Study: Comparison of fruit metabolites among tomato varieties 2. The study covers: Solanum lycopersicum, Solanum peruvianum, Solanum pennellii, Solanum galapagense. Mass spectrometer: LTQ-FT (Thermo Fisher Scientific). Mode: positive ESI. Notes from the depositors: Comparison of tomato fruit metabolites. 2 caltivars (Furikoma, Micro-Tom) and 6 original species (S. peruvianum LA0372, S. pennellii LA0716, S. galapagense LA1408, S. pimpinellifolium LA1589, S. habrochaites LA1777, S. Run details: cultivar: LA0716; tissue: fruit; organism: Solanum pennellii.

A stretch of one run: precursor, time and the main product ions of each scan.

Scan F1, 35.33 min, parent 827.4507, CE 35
264.227 : 14
366.388 : 11
476.271 : 11
495.009 : 14
538.185 : 66
565.518 : 32
615.687 : 23
617.168 : 29
625.597 : 20
629.032 : 9
642.419 : 14
647.248 : 16
655.072 : 25
658.941 : 30
665.280 : 81
671.258 : 23
674.405 : 39
682.340 : 25
683.412 : 31
688.383 : 59
689.399 : 12
696.988 : 50
713.427 : 34
721.080 : 14
739.320 : 37
753.013 : 67
767.904 : 27
782.752 : 10
785.903 : 53
794.040 : 33
795.368 : 25
800.247 : 32
808.714 : 100
809.466 : 88
817.879 : 17
824.388 : 43

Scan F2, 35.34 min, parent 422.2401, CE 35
196.780 : 2
210.839 : 2
285.248 : 2
299.221 : 84
302.971 : 2
386.193 : 13
386.958 : 100
405.057 : 3

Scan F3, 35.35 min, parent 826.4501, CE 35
264.170 : 51
285.329 : 14
321.045 : 10
464.167 : 15
509.299 : 17
536.659 : 14
542.212 : 18
555.171 : 11
569.059 : 21
575.523 : 16
629.297 : 22
636.454 : 32
642.324 : 20
646.455 : 21
663.482 : 16
664.343 : 59
680.406 : 25
681.606 : 27
682.537 : 14
688.790 : 29
718.836 : 28
735.963 : 21
738.244 : 60
743.676 : 37
744.407 : 12
745.398 : 18
751.799 : 52
752.740 : 100
760.221 : 89
762.417 : 24
786.007 : 49
790.455 : 8
794.741 : 12
804.283 : 56
808.317 : 81
809.067 : 56

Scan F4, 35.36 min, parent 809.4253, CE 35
380.300 : 30
396.174 : 28
436.252 : 30
445.058 : 20
448.363 : 20
492.357 : 16
493.374 : 18
499.118 : 13
511.175 : 12
517.297 : 6
524.812 : 14
549.109 : 24
549.728 : 29
553.286 : 17
571.390 : 22
575.957 : 22
591.841 : 32
606.759 : 31
617.308 : 7
628.711 : 42
632.154 : 8
645.280 : 22
664.075 : 11
678.787 : 85
681.254 : 36
697.366 : 18
698.359 : 73
709.767 : 21
711.456 : 20
735.311 : 7
773.053 : 24
777.999 : 35
780.442 : 97
781.423 : 73
791.379 : 100
792.569 : 82

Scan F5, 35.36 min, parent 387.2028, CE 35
127.037 : 48
131.140 : 8
197.072 : 73
211.008 : 7
215.160 : 6
243.116 : 2
266.913 : 16
280.968 : 5
285.055 : 57
299.063 : 100

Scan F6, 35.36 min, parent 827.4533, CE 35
272.256 : 6
308.379 : 10
441.214 : 7
472.409 : 4
488.503 : 8
571.387 : 13
576.277 : 5
586.242 : 16
615.261 : 22
636.740 : 8
674.479 : 28
682.467 : 30
688.394 : 10
692.404 : 25
695.741 : 19
697.476 : 27
721.370 : 3
729.208 : 13
738.497 : 29
739.115 : 56
741.707 : 20
745.518 : 48
752.837 : 100
753.478 : 31
761.272 : 21
781.488 : 5
787.103 : 31
791.445 : 4
795.242 : 20
808.683 : 11
809.321 : 32
810.102 : 23

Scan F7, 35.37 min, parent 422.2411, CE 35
196.923 : 2
210.794 : 1
285.083 : 4
299.146 : 80
386.004 : 7
386.803 : 100
405.057 : 3

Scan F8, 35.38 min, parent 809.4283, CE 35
339.045 : 16
379.724 : 24
405.435 : 43
464.347 : 10
467.031 : 13
475.456 : 16
501.070 : 9
530.171 : 26
549.239 : 25
569.655 : 19
583.599 : 18
585.265 : 12
615.505 : 21
628.416 : 15
633.073 : 44
645.413 : 14
664.956 : 100
680.008 : 14
680.657 : 13
697.531 : 71
704.376 : 13
711.790 : 30
717.220 : 33
719.506 : 8
726.443 : 11
727.700 : 48
735.432 : 74
751.417 : 36
773.226 : 23
774.599 : 60
780.516 : 77
781.216 : 42
781.816 : 31
790.614 : 52
791.282 : 48
792.205 : 36

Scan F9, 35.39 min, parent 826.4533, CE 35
264.032 : 11
340.198 : 25
369.243 : 29
373.152 : 13
378.936 : 5
425.141 : 4
434.226 : 4
454.353 : 12
468.417 : 3
482.698 : 18
493.385 : 5
541.108 : 28
564.430 : 3
587.155 : 3
629.340 : 17
640.438 : 8
654.730 : 4
664.421 : 16
679.946 : 13
695.980 : 20
698.684 : 9
707.763 : 23
720.807 : 25
727.798 : 28
752.343 : 100
760.119 : 10
782.091 : 15
785.855 : 24
793.905 : 7
794.982 : 17
804.281 : 22
808.564 : 12
809.373 : 19
815.550 : 23

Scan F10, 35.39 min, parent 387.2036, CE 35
127.124 : 42
131.096 : 7
196.946 : 53
210.947 : 10
214.937 : 4
266.982 : 16
280.893 : 6
285.132 : 56
299.069 : 100
368.949 : 1

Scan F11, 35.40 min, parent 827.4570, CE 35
268.988 : 10
353.150 : 8
410.251 : 9
415.041 : 10
489.039 : 12
523.344 : 18
576.489 : 10
597.451 : 24
665.287 : 9
681.372 : 10
683.372 : 40
696.500 : 16
712.816 : 20
723.531 : 6
730.818 : 26
744.036 : 37
745.433 : 22
752.835 : 100
765.071 : 46
768.188 : 5
786.164 : 65
795.466 : 38
807.063 : 6
809.781 : 52

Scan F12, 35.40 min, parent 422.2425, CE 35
285.041 : 5
299.114 : 88
386.172 : 18
386.864 : 100
404.978 : 3

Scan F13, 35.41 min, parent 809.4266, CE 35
253.191 : 6
355.154 : 8
401.987 : 17
413.146 : 6
481.335 : 11
492.334 : 13
501.207 : 25
551.151 : 26
552.630 : 33
566.562 : 22
610.330 : 29
619.242 : 8
653.528 : 9
659.247 : 23
664.498 : 7
680.287 : 25
682.132 : 19
693.368 : 29
697.448 : 10
698.565 : 12
705.325 : 53
711.227 : 18
736.157 : 78
773.254 : 9
780.480 : 100
781.475 : 57
786.097 : 93
791.522 : 28
792.662 : 32
793.778 : 15

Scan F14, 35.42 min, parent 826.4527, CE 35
245.197 : 19
277.884 : 21
477.476 : 5
571.447 : 24
634.337 : 10
663.408 : 16
681.878 : 19
687.833 : 53
690.273 : 28
695.800 : 25
738.414 : 100
742.898 : 9
744.640 : 97
752.443 : 31
756.865 : 21
760.076 : 36
781.859 : 20
792.345 : 45
797.467 : 18
808.672 : 76

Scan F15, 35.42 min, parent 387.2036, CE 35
127.056 : 32
131.155 : 5
197.032 : 41
210.954 : 6
215.073 : 3
266.933 : 10
280.906 : 5
285.165 : 46
299.139 : 100

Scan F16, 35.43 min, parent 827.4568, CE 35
308.355 : 6
571.261 : 6
586.258 : 13
688.090 : 52
696.294 : 100
739.361 : 37
744.769 : 19
746.523 : 28
760.445 : 18
795.520 : 41
800.682 : 31
809.327 : 47

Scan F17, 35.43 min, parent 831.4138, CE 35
339.097 : 4
427.181 : 100

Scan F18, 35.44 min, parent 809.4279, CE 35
263.010 : 19
335.251 : 27
444.710 : 18
450.228 : 8
461.809 : 12
465.108 : 24
466.957 : 12
476.420 : 16
492.540 : 44
501.260 : 17
548.721 : 11
549.326 : 19
551.851 : 12
570.810 : 10
573.277 : 33
628.336 : 7
647.602 : 27
679.319 : 57
680.319 : 69
681.222 : 28
682.646 : 67
687.711 : 27
714.023 : 52
723.326 : 17
728.074 : 10
735.594 : 59
736.655 : 66
740.208 : 15
751.277 : 9
758.062 : 14
764.487 : 13
780.333 : 73
781.389 : 86
791.124 : 58
792.503 : 100
795.251 : 13

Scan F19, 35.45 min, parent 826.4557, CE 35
235.858 : 9
414.148 : 13
431.481 : 20
454.091 : 15
493.514 : 15
554.397 : 5
566.705 : 7
569.635 : 23
571.030 : 4
581.523 : 6
642.853 : 15
664.477 : 40
673.940 : 9
687.495 : 39
688.353 : 11
698.139 : 33
704.360 : 19
738.296 : 18
744.833 : 8
745.692 : 4
751.813 : 21
752.672 : 100
759.827 : 32
768.366 : 43
785.785 : 29
804.182 : 56
808.169 : 12
817.979 : 29

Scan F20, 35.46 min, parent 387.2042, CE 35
127.127 : 29
131.133 : 5
196.992 : 39
210.959 : 9
215.184 : 2
266.911 : 7
280.975 : 5
285.188 : 45
299.190 : 100

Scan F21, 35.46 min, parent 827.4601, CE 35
328.121 : 16
337.107 : 13
473.183 : 13
522.965 : 22
542.496 : 11
559.131 : 13
576.324 : 40
582.848 : 17
588.388 : 19
604.125 : 13
627.382 : 20
633.452 : 11
642.607 : 30
682.655 : 46
699.255 : 9
700.586 : 19
731.240 : 42
739.456 : 100
752.832 : 45
757.227 : 38
781.509 : 20
795.197 : 87
796.894 : 44
809.758 : 26

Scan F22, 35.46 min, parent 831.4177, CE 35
339.230 : 3
427.229 : 100

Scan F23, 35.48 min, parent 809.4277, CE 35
337.025 : 25
355.176 : 12
362.261 : 20
396.428 : 31
413.120 : 36
425.694 : 11
448.996 : 17
475.715 : 10
501.288 : 100
518.989 : 29
549.163 : 98
569.440 : 16
583.484 : 17
585.552 : 23
621.234 : 11
637.512 : 4
641.889 : 8
647.074 : 13
663.367 : 15
680.199 : 86
681.634 : 59
693.216 : 20
699.171 : 22
735.266 : 63
766.176 : 28
777.583 : 28
780.317 : 29
781.412 : 16
786.889 : 17
791.360 : 32
792.396 : 56

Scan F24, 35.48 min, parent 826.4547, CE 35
385.211 : 13
395.870 : 8
407.130 : 7
472.393 : 2
508.189 : 8
570.361 : 7
581.393 : 12
625.219 : 8
645.541 : 14
656.393 : 13
681.598 : 34
695.807 : 100
738.529 : 9
744.468 : 28
745.154 : 22
752.416 : 59
754.042 : 6
794.007 : 21
794.721 : 9
799.617 : 17
808.292 : 33
809.083 : 12

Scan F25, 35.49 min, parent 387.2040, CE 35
127.100 : 34
131.134 : 5
197.003 : 40
211.028 : 8
215.113 : 1
266.883 : 8
280.845 : 2
285.156 : 49
299.132 : 100
369.351 : 1

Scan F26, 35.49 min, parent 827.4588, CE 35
267.062 : 7
407.133 : 11
503.221 : 24
575.437 : 16
618.727 : 38
626.250 : 11
641.217 : 8
659.634 : 11
673.318 : 47
678.420 : 6
680.651 : 8
696.822 : 100
725.124 : 20
739.118 : 20
744.921 : 51
752.672 : 47
760.058 : 30
787.547 : 20
793.217 : 12
794.898 : 21
804.910 : 8
809.224 : 8
810.159 : 27

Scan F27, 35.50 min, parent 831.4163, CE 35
339.208 : 4
427.211 : 100

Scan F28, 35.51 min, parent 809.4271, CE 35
265.140 : 5
355.265 : 7
427.249 : 5
451.410 : 26
455.037 : 20
461.210 : 7
464.345 : 5
481.402 : 5
485.393 : 10
493.083 : 35
501.166 : 73
531.913 : 27
549.307 : 100
565.481 : 7
566.432 : 13
611.586 : 9
619.283 : 9
629.527 : 17
635.292 : 22
637.230 : 6
647.297 : 10
653.511 : 17
679.048 : 31
681.250 : 24
682.220 : 11
698.686 : 20
701.572 : 14
735.782 : 22
750.652 : 10
765.633 : 10
780.005 : 31
780.621 : 46
781.359 : 15
790.634 : 54
791.419 : 44
792.624 : 42

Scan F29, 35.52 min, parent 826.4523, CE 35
249.243 : 14
330.295 : 8
358.060 : 5
382.272 : 12
440.234 : 9
472.492 : 8
474.385 : 12
538.529 : 6
543.317 : 6
574.348 : 6
575.527 : 14
583.375 : 5
585.224 : 9
646.261 : 22
663.113 : 8
664.379 : 100
682.480 : 9
688.047 : 15
690.473 : 8
696.446 : 26
706.336 : 12
712.370 : 11
720.170 : 6
721.198 : 9
738.281 : 7
752.183 : 81
752.946 : 32
754.589 : 6
772.541 : 13
780.309 : 9
785.477 : 9
790.283 : 22
792.418 : 15
794.329 : 31
808.427 : 40
811.577 : 13

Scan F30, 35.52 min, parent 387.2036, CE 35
127.139 : 32
196.990 : 45
211.128 : 7
215.102 : 3
242.835 : 1
257.106 : 1
266.960 : 7
281.165 : 3
285.121 : 46
299.071 : 100
317.081 : 1

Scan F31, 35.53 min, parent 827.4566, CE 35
321.229 : 18
417.195 : 15
438.077 : 10
457.459 : 7
571.676 : 15
574.692 : 20
576.351 : 15
601.051 : 10
616.310 : 6
624.392 : 23
626.337 : 24
629.878 : 85
642.437 : 15
657.321 : 47
665.345 : 28
668.483 : 9
674.013 : 11
677.207 : 14
682.407 : 20
688.455 : 9
696.952 : 45
709.241 : 5
718.979 : 37
723.340 : 20
737.047 : 13
745.022 : 60
753.102 : 49
764.399 : 4
773.369 : 43
774.252 : 15
786.022 : 14
793.391 : 16
795.108 : 100
795.966 : 58
809.322 : 100
810.084 : 26

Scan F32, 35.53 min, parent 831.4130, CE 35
324.910 : 1
339.223 : 3
427.191 : 100

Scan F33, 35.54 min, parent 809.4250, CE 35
278.845 : 10
285.168 : 22
315.105 : 36
380.185 : 12
407.042 : 15
466.295 : 18
493.211 : 33
501.163 : 100
502.571 : 13
521.573 : 17
531.138 : 28
549.310 : 75
550.193 : 20
563.212 : 7
576.651 : 22
585.676 : 9
606.322 : 8
663.660 : 44
678.827 : 31
680.374 : 39
681.262 : 78
696.160 : 8
703.108 : 23
708.750 : 15
711.401 : 11
718.912 : 21
722.367 : 11
725.839 : 17
735.520 : 59
764.618 : 7
775.735 : 9
777.271 : 15
780.336 : 38
781.385 : 40
791.389 : 44
792.492 : 51

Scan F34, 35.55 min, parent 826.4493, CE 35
279.158 : 2
289.805 : 2
308.096 : 2
327.148 : 3
335.121 : 4
509.475 : 3
541.469 : 2
574.122 : 3
575.336 : 21
624.342 : 3
629.397 : 2
636.307 : 3
646.332 : 8
663.591 : 37
664.413 : 100
666.346 : 2
686.055 : 3
688.039 : 10
695.930 : 16
698.307 : 6
706.248 : 2
736.261 : 2
738.307 : 3
739.336 : 2
742.018 : 3
744.024 : 3
752.506 : 14
759.932 : 11
772.203 : 3
772.818 : 3
786.254 : 3
790.390 : 6
794.356 : 6
795.029 : 2
808.167 : 13
809.401 : 2

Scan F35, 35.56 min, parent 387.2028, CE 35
127.060 : 36
131.072 : 7
145.155 : 2
197.110 : 47
210.860 : 7
215.088 : 2
266.897 : 9
280.762 : 5
285.138 : 45
299.188 : 100
303.067 : 1
369.222 : 5

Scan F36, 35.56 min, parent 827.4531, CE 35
310.169 : 7
413.823 : 16
464.245 : 7
466.144 : 8
497.292 : 7
567.522 : 13
575.209 : 13
576.488 : 39
600.422 : 9
656.271 : 7
664.391 : 58
665.316 : 100
666.614 : 6
667.217 : 6
674.815 : 26
680.884 : 7
682.357 : 12
683.066 : 9
688.266 : 7
689.473 : 8
696.598 : 39
707.180 : 11
731.506 : 7
737.615 : 11
738.723 : 16
744.101 : 15
745.169 : 46
752.953 : 71
753.970 : 20
763.126 : 7
782.958 : 17
791.764 : 6
795.447 : 36
804.450 : 23
809.154 : 27
810.537 : 13

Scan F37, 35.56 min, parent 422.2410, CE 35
196.877 : 1
285.179 : 10
299.101 : 66
386.796 : 100

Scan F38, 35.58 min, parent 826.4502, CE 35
311.054 : 1
472.354 : 1
505.326 : 1
541.705 : 5
543.523 : 2
567.123 : 1
574.534 : 7
575.460 : 11
617.226 : 2
629.276 : 2
645.243 : 2
646.202 : 7
651.620 : 2
663.482 : 33
664.303 : 100
674.121 : 2
688.489 : 3
695.881 : 8
705.161 : 1
706.305 : 4
720.768 : 2
736.562 : 2
737.382 : 3
738.250 : 1
742.505 : 3
743.878 : 3
744.942 : 3
752.614 : 14
759.767 : 3
772.368 : 7
778.142 : 1
786.073 : 2
790.088 : 4
791.501 : 2
794.527 : 3
808.412 : 5

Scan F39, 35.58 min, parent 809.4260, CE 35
269.330 : 6
451.303 : 11
454.100 : 6
493.018 : 8
501.222 : 100
502.563 : 39
503.594 : 10
531.512 : 8
532.467 : 7
535.396 : 17
549.293 : 78
550.438 : 10
552.496 : 8
553.648 : 9
569.457 : 13
597.370 : 7
633.332 : 5
640.548 : 7
656.782 : 10
663.520 : 10
679.649 : 7
680.462 : 19
681.552 : 8
697.484 : 8
698.461 : 9
722.206 : 7
735.312 : 30
748.594 : 11
765.565 : 15
767.396 : 7
780.433 : 61
781.396 : 54
787.512 : 16
790.847 : 47
791.691 : 23
792.351 : 18

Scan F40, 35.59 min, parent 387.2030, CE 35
127.165 : 33
131.103 : 4
196.999 : 33
210.957 : 9
215.227 : 2
266.896 : 8
280.922 : 6
285.200 : 50
299.112 : 100
302.881 : 1
369.034 : 4
